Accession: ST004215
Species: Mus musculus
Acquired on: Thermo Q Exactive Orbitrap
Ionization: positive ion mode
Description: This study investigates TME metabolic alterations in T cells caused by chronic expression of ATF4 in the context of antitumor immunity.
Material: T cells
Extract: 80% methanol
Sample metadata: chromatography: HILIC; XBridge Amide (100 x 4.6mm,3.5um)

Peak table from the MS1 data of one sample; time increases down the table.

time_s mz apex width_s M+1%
957 269.1071 2.2e4 19 -
959 175.1077 6.0e4 397 -
959 218.8597 3.0e4 156 -
959 239.1487 2.7e4 88 -
959 200.1392 2.6e4 131 -
959 180.0765 2.4e4 130 -
959 144.0475 2.1e4 17 -
960 157.1752 2.0e5 34 -
960 160.9012 1.5e5 346 -
960 132.1140 6.0e4 17 -
962 132.0970 4.0e5 36 -
962 118.0822 9.9e4 31 -
962 133.0792 5.8e4 150 -
962 172.1077 2.3e4 25 -
962 138.9383 2.3e4 100 -
962 227.1025 2.1e4 24 -
964 157.1634 2.2e5 53 -
964 157.1920 4.7e4 63 -
964 140.0704 2.5e4 138 -
964 253.1966 2.3e4 32 -
965 133.0314 8.2e4 388 -
965 99.0552 4.5e4 245 -
965 98.9188 2.8e4 14 -
965 175.1310 2.7e4 221 -
965 224.0877 2.1e4 10 -
967 120.0904 6.9e4 446 -
967 225.1230 3.9e4 141 -
969 118.0821 8.9e4 46 -
969 216.8803 2.1e4 29 -
970 157.1645 2.3e5 32 -
970 179.0635 9.4e4 521 -
970 157.1785 9.2e4 59 -
970 199.0899 2.0e4 17 -
972 255.2428 1.1e5 46 -
972 133.1073 1.1e5 17 -
972 132.0814 3.4e4 24 -
972 132.1239 3.0e4 17 -
972 278.8805 2.8e4 182 -
972 159.0764 2.8e4 7 -
972 201.1677 2.6e4 335 -
974 210.1235 2.7e4 131 -
974 162.8992 2.7e4 65 -
974 198.1488 2.4e4 10 -
974 161.1107 2.0e4 32 -
976 132.0969 4.1e5 61 -
976 229.1544 1.7e5 508 15
976 200.1835 5.8e4 429 -
976 176.8750 5.2e4 254 -
976 195.0762 3.7e4 284 -
976 152.8883 3.2e4 116 -
976 124.0758 2.5e4 133 -
976 229.2019 2.4e4 32 -
976 252.1088 2.2e4 109 -
977 88.0757 4.5e5 104 -
977 164.0916 1.7e5 457 -
977 209.0919 8.7e4 320 -
977 220.1329 3.2e4 486 -
977 176.1028 2.9e4 187 -
977 166.0520 2.9e4 129 -
977 120.0928 2.5e4 117 -
979 130.0499 1.3e5 430 -
979 150.0758 3.8e4 82 -
979 289.1864 3.6e4 316 -
979 212.1392 3.2e4 243 -
979 163.0864 2.6e4 8 -
979 239.1487 2.4e4 14 -
979 196.1079 2.1e4 65 -
981 125.0426 2.4e4 49 -
981 191.1178 2.2e4 76 -
981 141.1387 2.1e4 39 -
981 137.0649 2.1e4 80 -
982 207.0874 3.8e4 269 -
984 228.2319 2.4e4 27 -
987 407.9847 4.2e4 61 -
987 706.2217 4.1e4 14 -
989 823.5929 8.7e4 12 81
989 171.0761 4.1e4 421 -
989 201.1232 2.7e4 329 -
991 823.4246 5.8e4 15 136
991 191.0812 2.1e4 14 -
993 132.1100 1.1e5 100 -
993 118.0917 7.2e4 20 -
993 431.3870 6.3e4 42 -
993 390.9582 3.8e4 87 -
994 199.1075 1.2e5 437 -
994 234.1485 6.0e4 388 -
994 132.0610 3.4e4 138 -
994 174.1317 3.2e4 110 -
994 212.8515 2.7e4 73 -
994 245.1492 2.1e4 14 -
996 152.0539 6.8e4 395 -
996 131.0896 4.2e4 573 -
996 231.1337 3.0e4 61 -
996 103.0502 2.3e4 34 -
998 260.1966 8.2e4 19 -
998 166.0929 3.6e4 44 -
998 104.0529 2.8e4 99 -
999 710.3616 6.5e4 10 -
999 709.6462 5.4e4 12 -
999 132.1224 5.3e4 20 -
999 118.0717 2.4e4 26 -
1001 132.0969 3.5e5 37 -
1001 166.0803 4.0e4 48 -
1001 230.1494 2.3e4 24 -
1003 828.0873 3.6e5 10 56
1003 827.9193 2.6e5 15 129
1003 828.4206 2.2e5 10 -
1003 710.0756 2.0e5 10 -
1003 710.2191 1.6e5 10 -
1003 709.9327 1.4e5 10 -
1003 709.7893 1.1e5 12 -
1003 157.1645 1.1e5 29 -
1003 827.7527 9.9e4 7 71
1003 132.1200 8.7e4 36 -
1003 132.0916 6.6e4 15 -
1003 189.1344 2.9e4 20 -
1003 297.0219 2.7e4 7 -
1003 190.1436 2.3e4 53 -
1003 281.0479 2.3e4 15 -
1004 88.0757 4.7e5 36 -
1004 228.1955 8.5e4 44 -
1004 182.0810 7.9e4 405 -
1004 337.1712 6.4e4 121 -
1004 159.1682 6.1e4 258 -
1004 198.0871 5.5e4 283 -
1004 228.1340 5.0e4 393 -
1004 831.7497 3.0e4 7 -
1004 212.1642 2.9e4 199 -
1004 133.0689 2.1e4 12 -
1006 133.0968 2.4e5 27 -
1006 157.1634 9.8e4 41 -
1006 161.0918 6.6e4 470 -
1006 156.1494 2.6e4 222 -
1008 132.1422 2.9e4 19 -
1011 132.0819 4.6e4 26 -
1013 295.0772 2.6e4 29 -
1013 105.1023 2.1e4 29 -
1013 182.1175 2.0e4 20 -
1015 197.1008 2.0e5 34 -
1015 176.1161 7.2e4 31 -
1015 271.0331 3.1e4 20 -
1015 132.0776 2.9e4 39 -
1015 231.2176 2.6e4 66 -
1015 251.1995 2.5e4 22 -
1015 162.8992 2.1e4 14 -
1016 219.0829 3.8e4 24 -
1016 175.1109 3.1e4 12 -
1016 132.0814 2.9e4 10 -
1018 246.1809 6.4e4 24 -
1018 396.4131 2.8e4 48 -
1018 428.0358 2.7e4 10 -
1018 60.0576 2.0e4 24 -
1018 218.1385 2.0e4 20 -
1020 213.0746 1.4e5 37 -
1020 235.0565 6.3e4 36 -
1020 209.1030 5.9e4 350 -
1020 146.1710 4.7e4 37 -
1020 251.1500 3.3e4 114 -
1020 168.0766 2.9e4 325 -
1020 333.0331 2.9e4 31 -
1020 193.0971 2.9e4 68 -
1020 175.1254 2.8e4 27 -
1020 133.1103 2.3e4 14 -
1020 226.2104 2.1e4 15 -
1020 311.0510 2.0e4 24 -
1021 261.1231 3.4e4 361 -
1021 158.0923 3.3e4 95 -
1021 153.0658 2.9e4 163 -
1021 243.1337 2.5e4 167 -
1021 132.1242 2.2e4 24 -
1025 288.1953 4.3e4 122 -
1025 180.1017 2.1e4 29 -
1027 186.1237 3.3e4 34 -
1028 118.0821 9.1e4 70 -
1028 132.1136 5.9e4 87 -
1030 357.2489 1.8e5 24 19
1030 242.1495 6.5e4 328 -
1030 175.1309 2.7e4 24 -
1030 229.1180 2.7e4 168 -
1030 272.1502 2.4e4 42 -
1032 110.0964 2.4e4 66 -
1033 179.1282 2.6e4 24 -
1033 228.1228 2.1e4 22 -
1037 144.0654 1.1e5 402 -
1037 129.0741 2.7e4 70 -
1037 175.1310 2.6e4 48 -
1038 88.0757 4.8e5 20 -
1038 132.0970 4.1e5 37 -
1038 124.0393 2.9e5 433 -
1038 161.1283 1.3e5 22 -
1038 212.1027 1.2e5 400 -
1038 118.0821 9.8e4 82 -
1038 245.0951 9.5e4 395 -
1038 124.0588 8.0e4 443 -
1038 146.1589 6.1e4 49 -
1038 166.0789 3.8e4 247 -
1038 286.2483 3.7e4 88 -
1038 228.2319 2.1e4 29 -
1040 61.0399 1.3e5 429 -
1040 184.1332 2.4e4 92 -
1040 218.1496 2.2e4 26 -
1042 148.1159 7.8e4 390 -
1044 189.1595 1.1e5 46 -
1044 118.0827 9.1e4 41 -
1044 132.1188 8.7e4 36 -
1044 231.1699 8.0e4 429 -
1044 200.1391 2.4e4 43 -
1044 133.0605 2.3e4 88 -
1045 132.0970 3.6e5 46 -
1045 185.0920 8.0e4 431 -
1045 196.8777 7.3e4 302 -
1045 146.0922 2.9e4 213 -
1045 121.0687 2.7e4 41 -
1045 206.0273 2.3e4 44 -
1045 180.0766 2.2e4 12 -
1049 208.1077 5.9e4 429 -
1049 159.0995 2.1e4 14 -
1050 132.1245 2.8e4 15 -
1050 148.0873 2.8e4 36 -
1050 198.1487 2.0e4 60 -
1052 88.0757 4.8e5 20 -
1052 176.1280 2.1e4 41 -
1052 160.1161 2.0e4 44 -
1054 185.1283 1.3e5 213 -
1054 132.0848 8.9e4 27 -
1055 132.1192 7.9e4 77 -
1055 112.8956 6.4e4 283 -
1055 243.1577 4.4e4 26 -
1055 98.9188 2.4e4 105 -
1057 369.2489 3.1e5 24 18
1057 146.1591 5.0e4 39 -
1057 309.1651 4.8e4 34 -
1057 166.0933 3.5e4 31 -
1057 114.0549 3.3e4 281 -
1057 166.0803 3.2e4 51 -
1057 135.0802 2.9e4 313 -
1057 279.2538 2.3e4 66 -
1061 132.0845 9.0e4 24 -
1061 252.1087 2.5e4 84 -
1061 133.1103 2.5e4 24 -
1061 200.8937 2.3e4 20 -
1062 89.1073 4.3e5 158 -
1062 139.0974 4.2e4 250 -
1062 217.1544 2.9e4 422 -
1062 110.0713 2.2e4 36 -
1062 60.0575 2.1e4 20 -
1064 215.2228 3.4e4 175 -
1064 272.1501 2.9e4 27 -
1069 132.1425 3.5e4 154 -
1069 197.0919 2.3e4 147 -
1069 141.1386 2.0e4 44 -
1071 133.1071 1.1e5 26 -
1071 215.1751 2.6e4 173 -
1072 227.1387 1.1e5 572 -
1072 125.0426 2.5e4 65 -
1074 180.0765 2.3e4 32 -
1074 210.1234 2.2e4 12 -
1076 94.9296 7.6e4 369 -
1076 312.3000 2.1e4 41 -
1078 218.1494 2.1e4 10 -
1079 192.1593 2.7e4 9 -
1079 145.0759 2.1e4 14 -
1079 182.1174 2.0e4 20 -
1086 206.0550 7.9e4 72 -
1086 231.1238 4.9e4 421 -
1086 132.0900 4.2e4 10 -
1086 166.0933 2.9e4 20 -
1086 60.0575 2.4e4 15 -
1088 198.2088 5.2e5 9 22
1088 212.8515 2.7e4 155 -
1088 160.1159 2.3e4 17 -
1088 279.2537 2.3e4 58 -
1088 164.9300 2.1e4 19 -
1090 132.0972 3.3e5 49 -
1090 118.0821 8.0e4 20 -
1090 146.1591 6.6e4 36 -
1090 182.0921 5.5e4 441 -
1090 262.0503 2.4e4 46 -
1090 122.0713 2.2e4 46 -
1091 226.2103 2.5e4 97 -
1091 132.1232 2.1e4 19 -
1093 222.0288 8.9e4 84 -
1093 127.0502 4.3e4 334 -
1093 98.0600 2.4e4 83 -
1093 210.1002 2.1e4 34 -
1093 90.1107 2.0e4 48 -
1093 186.1236 2.0e4 36 -
1095 118.1008 2.3e4 118 -
1100 132.0968 3.4e5 27 -
1100 118.0821 8.4e4 22 -
1102 146.1590 6.6e4 26 -
1102 211.1914 3.7e4 102 -
1103 395.4099 1.0e5 239 -
1103 130.1422 3.0e4 85 -
1107 176.1028 2.4e4 202 -
1108 138.9194 2.2e4 24 -
1110 60.0575 2.4e4 24 -
1110 132.1246 2.0e4 14 -
1113 133.0990 1.4e5 141 -
1113 98.0600 2.2e4 15 -
1115 132.0968 3.2e5 53 -
1115 225.2070 1.7e5 254 -
1115 118.0819 8.1e4 44 -
1115 204.1228 6.9e4 521 -
1115 139.0972 3.8e4 26 -
1115 175.1310 2.0e4 48 -
1117 132.0775 2.2e4 36 -
1120 132.0841 9.0e4 63 -
1122 133.1072 9.0e4 91 -
1122 159.0916 2.4e4 31 -
1124 166.0933 2.6e4 19 -
1124 153.0657 2.5e4 48 -
1124 161.0707 2.4e4 96 -
1124 193.0970 2.4e4 74 -
1125 132.1192 7.5e4 32 -
1125 228.1226 2.1e4 55 -
1125 216.1591 2.1e4 26 -
1127 272.1500 2.6e4 122 -
1127 132.0608 2.4e4 17 -
1131 244.1905 2.3e4 10 -
1131 194.1285 2.1e4 26 -
1132 141.0657 7.6e4 610 -
1132 183.9744 2.1e4 15 -
1136 210.1234 2.7e4 80 -
1136 152.1067 2.3e4 44 -
1136 228.1704 2.1e4 27 -
1136 191.0812 2.0e4 51 -
1137 146.1590 7.4e4 51 -
1137 222.1122 6.4e4 231 -
1137 231.1428 6.1e4 210 -
1137 183.1238 3.0e4 154 -
1137 169.0759 2.3e4 34 -
1139 171.1853 1.6e5 68 -
1141 160.1160 2.5e4 58 -
1141 168.1016 2.2e4 15 -
1141 218.2111 2.2e4 178 -
1141 210.1598 2.0e4 19 -
1143 139.0974 4.5e4 84 -
1143 80.9931 3.4e4 161 -
1143 159.0763 2.7e4 203 -
1143 218.1383 2.1e4 67 -
1144 143.0814 9.2e4 577 -
1144 132.1129 5.7e4 21 -
1144 176.1391 5.1e4 207 -
1144 396.4131 2.6e4 179 -
1144 279.2537 2.2e4 19 -
1144 166.0927 2.1e4 17 -
1149 83.0629 3.3e4 21 -
1149 175.1228 2.5e4 63 -
1149 192.1380 2.4e4 108 -
1149 120.0929 2.1e4 12 -
1149 266.1509 2.1e4 38 -
1151 132.0968 3.1e5 29 -
1151 146.1728 3.1e4 91 -
1153 166.0932 2.8e4 33 -
1153 66.0340 2.7e4 75 -
1153 288.1951 2.5e4 29 -
1155 157.0971 7.3e4 666 -
1155 132.1140 4.5e4 7 -
1155 105.1022 2.6e4 190 -
1155 118.0938 2.2e4 32 -
1156 110.0964 3.2e4 228 -
1156 108.0682 2.8e4 147 -
1158 146.1590 8.5e4 19 -
1160 133.0990 1.2e5 26 -
1160 132.1196 8.8e4 46 -
1160 132.0852 7.4e4 14 -
1161 118.0825 7.4e4 9 -
1163 80.9478 2.0e4 19 -
1166 152.8881 2.5e4 56 -
1168 190.0973 4.7e4 208 -
1168 144.9820 4.1e4 46 -
1168 146.9802 2.2e4 32 -
1168 214.1435 2.0e4 41 -
1170 156.0653 2.9e4 142 -
1170 60.0575 2.8e4 27 -
1170 167.1007 2.1e4 15 -
1172 132.0967 2.9e5 48 -
1172 83.0577 3.8e4 63 -
1173 146.1592 7.5e4 26 -
1173 201.1676 2.7e4 39 -
1173 163.1228 2.5e4 41 -
1173 250.1546 2.0e4 21 -
1173 246.1331 2.0e4 22 -
1175 192.1593 3.1e4 221 -
1175 239.1486 2.8e4 135 -
1175 224.1852 2.3e4 67 -
1175 179.1258 2.2e4 98 -
1177 257.2332 3.6e4 198 -
1177 153.0650 2.4e4 17 -
1178 132.1202 7.3e4 22 -
1180 133.0990 1.1e5 17 -
1180 135.0845 5.0e4 352 -
1180 65.0192 2.0e4 45 -
1182 210.1002 2.1e4 72 -
1182 228.2319 2.1e4 10 -
1184 132.0971 2.8e5 74 -
1184 118.0822 7.3e4 57 -
1184 118.0820 6.6e4 36 -
1184 189.0521 4.5e4 106 -
